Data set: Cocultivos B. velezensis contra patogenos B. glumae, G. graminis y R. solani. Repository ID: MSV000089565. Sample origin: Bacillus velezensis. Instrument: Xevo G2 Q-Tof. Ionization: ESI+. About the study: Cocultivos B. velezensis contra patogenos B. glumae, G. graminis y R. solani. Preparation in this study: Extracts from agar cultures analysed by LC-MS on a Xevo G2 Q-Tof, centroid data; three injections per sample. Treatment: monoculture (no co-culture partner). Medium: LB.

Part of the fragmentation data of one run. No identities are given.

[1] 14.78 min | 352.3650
352.3619,100
86.0999,25
156.1429,3
112.0794,2
81.0744,2
69.0723,2
171.9846,1
250.9739,1
84.0838,1
267.0070,1
140.1117,1
154.1198,1
200.9892,1
280.3450,1
229.0410,1
203.0085,1

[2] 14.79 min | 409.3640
123.0949,100
81.0732,34
135.0952,30
95.0893,19
147.0963,12
79.0581,12
122.0869,11
177.1453,11
121.0803,10
149.1100,10
203.1606,10
124.0982,5
67.0585,4
189.1431,4

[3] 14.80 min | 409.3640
123.0946,100
81.0733,29
135.0940,21
95.0898,20
122.0878,15
147.0953,9
149.1099,9
121.0807,8
79.0586,8
203.1603,8
69.0728,8
121.1041,7
177.1421,6
123.1225,6
124.0978,5
109.1009,5
189.1406,5
96.0903,5
136.0928,4
159.1201,4

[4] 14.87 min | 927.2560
927.2567,100
356.0768,1
774.4148,1
357.0729,1

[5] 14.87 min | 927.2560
927.2580,100
341.0280,1
760.4249,1
358.0714,1

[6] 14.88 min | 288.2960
88.0785,100
70.0685,73
106.0884,70
288.2943,68
102.0930,30
248.9795,20
270.2774,16
271.2806,8
157.0123,6
89.0865,6
71.0892,5
147.0870,5
200.1101,5
148.1109,5
149.0492,4
226.2562,4
247.1437,4
60.0487,4
81.0718,4
207.0066,4

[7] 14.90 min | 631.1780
631.1777,100
117.0960,2
270.0040,2
442.2372,2
475.2087,2
286.0479,1
477.2223,1
323.1729,1
355.0757,1
374.3098,1
430.0526,1
207.0367,1
270.9760,1
443.2506,1
226.0518,1
311.1900,1
485.2551,1

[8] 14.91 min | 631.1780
631.1784,100
326.3168,2
430.2805,2
282.0613,2
323.1825,1
442.2535,1
612.5598,1
192.9889,1
149.1129,1
226.0698,1
301.0589,1
442.3602,1
542.5018,1
272.9724,1
629.3929,1

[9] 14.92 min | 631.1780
631.1796,100
324.1534,1
477.2167,1
341.0176,1
359.0555,1
353.2254,1
306.1904,1
545.1592,1
353.2968,1

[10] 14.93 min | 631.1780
631.1800,100
283.0533,1
463.2129,1
269.0030,1
442.3592,1
476.2350,1
173.1149,1
207.0367,1
385.6795,1
254.2443,1
270.9877,1
336.1808,1
381.1531,1
406.2719,1
156.9967,1
284.0596,1
399.2286,1

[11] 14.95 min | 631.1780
631.1782,100
537.4386,4
442.2274,3
172.1147,2
302.1263,2
238.0646,2
353.2381,2
285.7087,2
175.1543,1
335.0726,1
269.9925,1
591.5493,1
210.0089,1
428.9447,1
116.0597,1
443.2442,1
474.7516,1
381.7499,1
565.7238,1
201.0548,1
201.1693,1
476.2220,1
543.3207,1
209.1320,1
231.2616,1
370.3765,1
442.2625,1
599.8284,1

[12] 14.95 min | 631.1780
631.1780,100
212.0303,5
324.1742,5
269.9939,4
608.5269,4
397.0134,3
539.3913,3
441.2149,2
187.0594,2
266.9993,2
269.0016,2
538.3771,2
357.2080,2
125.1016,2
600.8070,2
548.6632,2
603.4358,2
592.2725,2
355.6962,2
135.1275,2
200.0609,2
249.9866,2
319.1566,2
137.0478,2
281.0564,2
545.4572,1
565.3129,1
227.0497,1

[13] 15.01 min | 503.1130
265.0267,100
281.0596,76
149.0495,69
147.0688,60
248.9926,32
326.9801,29
327.9722,27
73.0503,16
282.0584,16
283.0608,13
292.9843,12
324.9852,12
151.0692,11
329.9670,11
398.9925,11
150.0472,11
250.9743,11
221.0983,9
240.8866,8
384.9604,8
148.0608,7
289.0145,6
342.0243,6
400.9918,6
358.1893,6
299.0700,6
414.2710,6
93.0725,5

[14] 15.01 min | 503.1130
281.0564,100
147.0688,82
149.0509,64
265.0253,63
282.0523,34
326.9788,32
248.9915,30
327.9712,29
266.0233,20
462.1730,18
267.2422,14
421.1642,14
150.0459,13
325.9880,11
221.0936,11
356.7079,10
266.0380,9
150.1329,9
326.9622,8
251.1662,8
472.2302,8
154.9977,7
250.9842,7
283.0674,6
205.0572,6
252.9475,6
148.0703,6
420.1627,6

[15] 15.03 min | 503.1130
281.0588,100
147.0699,46
149.0500,31
265.0224,30
326.9737,15
282.0554,14
341.0132,13
408.1102,10
248.9941,9
328.9583,9
463.1998,9
195.0377,8
148.0717,8
283.0563,8
462.1809,7
193.0003,7
200.0622,7
209.0312,5
281.1756,5
211.0934,5
267.0176,5
73.0511,4
150.0579,4
124.1206,4
341.0434,4
335.0072,4

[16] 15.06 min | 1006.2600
1006.2553,100
1004.2587,4

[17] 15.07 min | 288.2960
88.0790,100
106.0885,88
70.0689,76
288.2962,53
248.9948,38
178.9707,31
102.0941,19
89.0793,16
131.0821,11
250.9714,10
57.0757,9
108.0747,8
244.2831,8
212.2580,7
85.1041,7
131.0593,7
95.0883,6
245.1500,6
107.1020,5
147.0054,5
268.9887,5
69.0565,5
269.2666,5
98.0623,5
71.0711,5
71.0896,5
134.1046,5
166.8796,5

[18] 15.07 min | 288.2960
88.0779,100
70.0675,42
288.2931,29
106.0925,23
85.1059,14
106.0843,14
106.0777,12
102.0935,7
249.0026,7
107.9899,6
118.0646,5
71.0837,5
89.0806,5
133.0159,5
68.0509,5
206.0193,5
86.0664,5
192.9778,4
133.8997,4

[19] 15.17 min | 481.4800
240.2366,100
242.2515,28
88.0790,25
241.2418,13

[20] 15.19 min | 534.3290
332.1487,100
320.1486,55
366.1367,33
334.1470,29
322.1471,20
333.1525,14
368.1365,13
321.1523,8
170.0156,8
367.1421,6
330.1313,6
172.0267,6
225.0717,5
252.0853,4
224.0500,4
278.1039,4
211.0456,4

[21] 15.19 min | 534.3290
332.1487,100
320.1485,60
334.1472,34
366.1363,31
322.1484,20
333.1525,15
368.1362,12
321.1528,10
223.0483,6
330.1349,6
171.0209,5
211.0477,5
367.1386,5
170.0159,5
172.0364,4
252.0838,4

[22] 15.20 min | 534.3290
332.1485,100
320.1492,50
334.1485,37
366.1368,33
368.1354,17
322.1475,16
333.1516,9
170.0151,8
172.0336,7
367.1413,6
321.1522,5
225.0732,5
330.1317,5
252.0844,5
171.0233,4
211.0453,4

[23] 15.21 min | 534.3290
332.1484,100
320.1484,41
334.1479,33
366.1379,32
322.1472,16
333.1507,14
368.1344,11
170.0164,8
321.1513,8
330.1337,6
223.0462,6
224.0547,5
225.0714,5
172.0317,5
210.0373,4
252.0876,4
253.0942,4

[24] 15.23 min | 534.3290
332.1481,100
320.1485,35
334.1472,33
366.1372,29
333.1519,14
368.1344,12
322.1474,12
170.0168,7
321.1511,7
367.1387,6
330.1317,6
172.0327,5
278.1002,5
171.0224,5
210.0361,4

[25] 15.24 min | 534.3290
332.1479,100
334.1476,40
320.1486,33
366.1369,32
333.1527,16
368.1379,14
322.1483,12
330.1301,6
224.0533,6
321.1529,6
254.0935,5
253.0933,5
172.0329,5
210.0380,5
170.0199,5
171.0238,4

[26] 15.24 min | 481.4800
240.2371,100
242.2522,29
88.0788,28
241.2386,12

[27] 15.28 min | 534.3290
332.1484,100
334.1481,34
366.1374,27
320.1488,25
333.1521,15
368.1359,11
322.1475,10
170.0170,7
330.1310,7
172.0328,5
223.0408,4
367.1394,4

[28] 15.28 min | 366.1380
170.0134,100
107.0875,94
324.3320,63
79.0595,56
181.0095,55
117.9525,52
227.0699,51
157.0039,48
169.0062,43
145.0938,42
278.1026,42
159.1161,37
332.1477,37
148.9334,36
116.9771,34
118.9806,34
160.0190,34
172.0161,34
130.9950,33
184.0229,32
334.1653,32
213.0586,30
97.1064,30
154.9933,30
182.0178,30
222.0312,29
335.1537,28
283.2106,26

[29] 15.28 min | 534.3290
332.1483,100
334.1479,37
366.1361,27
320.1475,24
333.1521,15
368.1342,12
322.1475,7
330.1332,7
170.0192,7
367.1391,6
223.0470,5
172.0235,5
225.0704,5
335.1501,4
252.0831,4

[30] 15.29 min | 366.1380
91.0620,100
130.1597,98
332.1516,95
116.9783,89
324.9970,84
117.9886,82
256.2685,81
225.0788,80
93.0735,77
213.0468,73
172.0390,71
168.9934,70
170.0067,65
312.3339,63
128.9694,62
117.9594,58
211.0470,56
129.0719,55
135.1137,55
89.9453,54
142.9896,54
82.0749,52
132.0854,52
326.9750,50
119.9880,49
225.0478,49
105.0713,48
115.9653,48
